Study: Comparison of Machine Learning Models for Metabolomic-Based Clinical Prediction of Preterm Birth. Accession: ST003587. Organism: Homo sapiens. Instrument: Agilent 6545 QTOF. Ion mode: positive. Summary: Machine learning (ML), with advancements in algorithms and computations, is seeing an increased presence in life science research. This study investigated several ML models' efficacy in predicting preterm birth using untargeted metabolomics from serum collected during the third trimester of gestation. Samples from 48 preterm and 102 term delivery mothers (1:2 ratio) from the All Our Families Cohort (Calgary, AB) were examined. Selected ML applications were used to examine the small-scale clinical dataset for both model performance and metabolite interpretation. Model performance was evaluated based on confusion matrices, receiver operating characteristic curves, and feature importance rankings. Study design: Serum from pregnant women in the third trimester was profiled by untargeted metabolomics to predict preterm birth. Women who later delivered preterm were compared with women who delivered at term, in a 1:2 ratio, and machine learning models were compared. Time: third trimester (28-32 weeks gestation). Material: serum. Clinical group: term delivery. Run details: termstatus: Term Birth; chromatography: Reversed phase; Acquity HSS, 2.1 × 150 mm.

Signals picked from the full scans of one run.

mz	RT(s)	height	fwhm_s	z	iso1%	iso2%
262.128	60	1.4e3	7	-	-	-
252.107	60	8.7e2	6	-	-	-
90.054	60	4.9e2	13	-	-	-
148.060	60	4.7e2	6	-	-	-
216.160	60	4.0e2	5	-	-	-
156.102	60	3.5e2	4	-	-	-
244.079	60	3.4e2	4	-	-	-
172.040	61	8.1e2	8	-	-	-
209.096	61	4.0e2	5	-	-	-
214.143	61	3.8e2	3	-	-	-
170.040	61	3.8e2	7	-	-	-
120.065	61	1.9e3	8	-	-	-
226.118	61	8.2e2	8	-	-	-
278.122	61	7.3e2	8	-	-	-
104.071	61	6.0e2	6	-	-	-
238.118	61	4.1e2	6	-	-	-
229.118	62	1.4e3	10	-	-	-
133.079	62	7.2e2	6	-	-	-
213.122	62	7.2e2	8	-	-	-
291.104	62	6.8e2	8	-	-	-
210.074	62	4.2e2	4	-	-	-
218.121	62	3.9e2	7	-	-	-
148.097	62	1.8e3	7	-	-	-
70.065	62	1.1e3	7	-	-	-
129.066	62	6.6e2	8	-	-	-
194.118	62	4.7e2	6	-	-	-
132.101	62	1.2e3	9	-	-	-
126.055	62	7.5e2	10	-	-	-
216.122	62	4.3e2	5	-	-	-
151.061	62	4.1e2	7	-	-	-
172.096	62	3.5e2	6	-	-	-
247.078	63	4.8e2	7	-	-	-
218.103	63	4.6e2	8	-	-	-
188.092	63	7.6e2	7	-	-	-
192.086	63	4.9e2	8	-	-	-
176.092	63	4.2e2	6	-	-	-
162.076	63	4.2e2	2	-	-	-
102.055	63	1.1e3	10	-	-	-
284.169	63	6.2e2	7	-	-	-
190.108	64	1.4e3	8	-	-	-
